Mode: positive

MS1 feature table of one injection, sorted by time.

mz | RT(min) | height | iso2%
609.569 | 16.73 | 1.1e2 | -
519.435 | 16.73 | 1.0e2 | -
744.543 | 16.73 | 1.0e2 | -
664.639 | 16.73 | 9.6e1 | -
473.345 | 16.73 | 8.9e1 | -
714.657 | 16.73 | 4.2e1 | -
625.624 | 16.73 | 4.2e1 | -
379.293 | 16.74 | 1.2e2 | -
561.478 | 16.74 | 1.0e2 | -
663.631 | 16.74 | 5.7e1 | -
607.557 | 16.75 | 1.4e2 | -
551.496 | 16.75 | 1.2e2 | -
577.517 | 16.75 | 1.2e2 | -
467.395 | 16.75 | 1.0e2 | -
553.518 | 16.75 | 9.5e1 | -
499.377 | 16.75 | 8.7e1 | -
661.608 | 16.75 | 7.8e1 | -
596.481 | 16.75 | 7.2e1 | -
367.293 | 16.75 | 6.6e1 | -
713.578 | 16.75 | 6.6e1 | -
471.345 | 16.75 | 5.5e1 | -
377.290 | 16.75 | 5.0e1 | -
705.668 | 16.75 | 4.4e1 | -
526.509 | 16.76 | 1.0e2 | -
460.359 | 16.76 | 4.7e1 | -
544.454 | 16.77 | 1.1e2 | -
523.478 | 16.77 | 1.1e2 | -
543.426 | 16.77 | 1.1e2 | -
490.409 | 16.77 | 8.8e1 | -
547.475 | 16.77 | 8.7e1 | -
511.473 | 16.77 | 8.0e1 | -
541.425 | 16.77 | 7.0e1 | -
637.607 | 16.77 | 6.7e1 | -
644.459 | 16.77 | 6.4e1 | -
448.363 | 16.77 | 5.7e1 | -
456.428 | 16.77 | 4.7e1 | -
349.278 | 16.77 | 4.4e1 | -
730.690 | 16.77 | 3.7e1 | -
389.277 | 16.77 | 3.4e1 | -
571.449 | 16.78 | 1.3e2 | -
700.536 | 16.78 | 1.3e2 | -
537.489 | 16.78 | 1.2e2 | -
629.514 | 16.78 | 1.1e2 | -
660.606 | 16.78 | 1.0e2 | -
451.377 | 16.78 | 9.6e1 | -
619.575 | 16.78 | 8.6e1 | -
439.369 | 16.78 | 7.0e1 | -
651.532 | 16.78 | 7.0e1 | -
462.379 | 16.78 | 6.7e1 | -
446.331 | 16.78 | 5.7e1 | -
675.621 | 16.78 | 5.4e1 | -
457.335 | 16.78 | 5.3e1 | -
704.667 | 16.78 | 4.3e1 | -
335.269 | 16.79 | 1.2e2 | -
650.620 | 16.79 | 1.1e2 | -
525.472 | 16.79 | 1.1e2 | -
591.531 | 16.79 | 1.0e2 | -
487.356 | 16.79 | 9.6e1 | -
503.404 | 16.79 | 7.9e1 | -
677.608 | 16.79 | 7.6e1 | -
688.635 | 16.79 | 7.5e1 | -
497.458 | 16.79 | 6.9e1 | -
772.559 | 16.79 | 4.4e1 | -
754.635 | 16.79 | 4.3e1 | -
499.486 | 16.79 | 3.5e1 | -
850.213 | 16.79 | 1.1e2 | 75
509.458 | 16.79 | 1.1e2 | -
481.415 | 16.79 | 1.0e2 | -
567.541 | 16.79 | 9.9e1 | -
609.582 | 16.79 | 9.9e1 | -
640.533 | 16.79 | 9.4e1 | -
499.384 | 16.79 | 9.1e1 | -
645.575 | 16.79 | 6.4e1 | -
789.561 | 16.79 | 5.3e1 | -
760.549 | 16.79 | 4.1e1 | -
385.286 | 16.79 | 3.9e1 | -
505.425 | 16.80 | 1.1e2 | -
543.434 | 16.80 | 9.1e1 | -
617.547 | 16.80 | 9.1e1 | -
672.608 | 16.80 | 8.4e1 | -
644.478 | 16.80 | 6.9e1 | -
313.225 | 16.80 | 6.3e1 | -
728.543 | 16.80 | 5.9e1 | -
355.278 | 16.80 | 4.2e1 | -
542.549 | 16.80 | 4.0e1 | -
215.122 | 16.80 | 3.6e1 | -
357.251 | 16.81 | 1.3e2 | -
702.520 | 16.81 | 1.2e2 | -
535.467 | 16.81 | 1.2e2 | -
662.618 | 16.81 | 1.1e2 | -
589.503 | 16.81 | 1.1e2 | -
513.391 | 16.81 | 9.4e1 | -
519.441 | 16.81 | 9.3e1 | -
449.369 | 16.81 | 9.2e1 | -
627.500 | 16.81 | 8.6e1 | -
665.617 | 16.81 | 6.5e1 | -
500.385 | 16.81 | 6.4e1 | -
688.496 | 16.81 | 4.8e1 | -
834.613 | 16.81 | 3.8e1 | -
383.317 | 16.81 | 3.8e1 | -
527.415 | 16.82 | 1.1e2 | -
452.391 | 16.82 | 1.1e2 | -
492.426 | 16.82 | 1.0e2 | -
628.549 | 16.82 | 9.5e1 | -
479.411 | 16.82 | 9.4e1 | -
678.642 | 16.82 | 7.9e1 | -
399.293 | 16.82 | 6.1e1 | -
514.403 | 16.82 | 5.5e1 | -
426.374 | 16.82 | 5.1e1 | -
322.286 | 16.82 | 4.9e1 | -
607.556 | 16.83 | 1.2e2 | -
478.412 | 16.83 | 1.1e2 | -
643.522 | 16.83 | 8.8e1 | -
545.454 | 16.83 | 8.5e1 | -
461.359 | 16.83 | 8.2e1 | -
569.559 | 16.83 | 6.1e1 | -
541.124 | 16.83 | 5.4e1 | -
789.590 | 16.83 | 4.9e1 | -
702.511 | 16.84 | 1.2e2 | -
587.476 | 16.84 | 1.1e2 | -
567.533 | 16.84 | 1.0e2 | -
517.417 | 16.84 | 9.5e1 | -
465.393 | 16.84 | 9.2e1 | -
555.431 | 16.84 | 8.9e1 | -
519.435 | 16.84 | 8.9e1 | -
599.491 | 16.84 | 8.6e1 | -
690.646 | 16.84 | 8.4e1 | -
502.407 | 16.84 | 7.9e1 | -
540.420 | 16.84 | 7.3e1 | -
367.300 | 16.84 | 6.8e1 | -
405.306 | 16.84 | 6.4e1 | -
497.372 | 16.84 | 6.3e1 | -
519.118 | 16.84 | 5.2e1 | -
420.342 | 16.84 | 4.1e1 | -
406.319 | 16.84 | 3.9e1 | -
498.385 | 16.84 | 1.3e2 | -
603.518 | 16.84 | 1.2e2 | -
624.607 | 16.84 | 1.1e2 | -
506.448 | 16.84 | 1.1e2 | -
575.509 | 16.84 | 9.7e1 | -
699.569 | 16.84 | 9.0e1 | -
540.138 | 16.84 | 8.1e1 | -
516.418 | 16.84 | 7.7e1 | -
638.537 | 16.84 | 6.7e1 | -
788.576 | 16.84 | 6.3e1 | -
556.554 | 16.84 | 5.0e1 | -
570.574 | 16.84 | 4.7e1 | -
898.734 | 16.84 | 4.5e1 | -
551.163 | 16.84 | 4.5e1 | -
395.319 | 16.84 | 4.4e1 | -
382.317 | 16.84 | 4.1e1 | -
549.478 | 16.85 | 1.3e2 | -
630.565 | 16.85 | 1.2e2 | -
648.616 | 16.85 | 1.2e2 | -
521.454 | 16.85 | 1.2e2 | -
657.532 | 16.85 | 1.1e2 | -
493.413 | 16.85 | 1.0e2 | -
633.577 | 16.85 | 9.1e1 | -
463.383 | 16.85 | 8.9e1 | -
477.398 | 16.85 | 8.5e1 | -
726.609 | 16.85 | 8.0e1 | -
619.418 | 16.85 | 6.4e1 | -
555.549 | 16.85 | 6.3e1 | -
367.305 | 16.85 | 6.1e1 | -
727.592 | 16.85 | 5.9e1 | -
291.246 | 16.85 | 5.4e1 | -
410.342 | 16.86 | 1.3e2 | -
551.507 | 16.86 | 1.2e2 | -
496.464 | 16.86 | 1.2e2 | -
698.575 | 16.86 | 1.0e2 | -
589.513 | 16.86 | 9.5e1 | -
553.528 | 16.86 | 9.3e1 | -
627.513 | 16.86 | 8.9e1 | -
461.365 | 16.86 | 8.5e1 | -
501.388 | 16.86 | 8.1e1 | -
439.370 | 16.86 | 8.0e1 | -
476.393 | 16.86 | 7.7e1 | -
550.161 | 16.86 | 6.9e1 | -
433.334 | 16.86 | 4.9e1 | -
441.340 | 16.87 | 1.0e2 | -
558.468 | 16.87 | 1.0e2 | -
447.340 | 16.87 | 9.7e1 | -
477.392 | 16.87 | 9.4e1 | -
479.402 | 16.87 | 9.1e1 | -
467.409 | 16.87 | 9.0e1 | -
617.446 | 16.87 | 8.5e1 | -
729.570 | 16.87 | 6.3e1 | -
455.374 | 16.88 | 1.2e2 | -
487.362 | 16.88 | 1.0e2 | -
581.460 | 16.88 | 6.9e1 | -
597.473 | 16.88 | 6.6e1 | -
791.559 | 16.88 | 5.7e1 | -
460.357 | 16.88 | 4.9e1 | -
438.369 | 16.89 | 1.4e2 | -
565.518 | 16.89 | 1.3e2 | -
640.530 | 16.89 | 9.8e1 | -
371.291 | 16.89 | 9.2e1 | -
545.446 | 16.89 | 8.7e1 | -
425.360 | 16.89 | 7.7e1 | -
415.293 | 16.89 | 7.4e1 | -
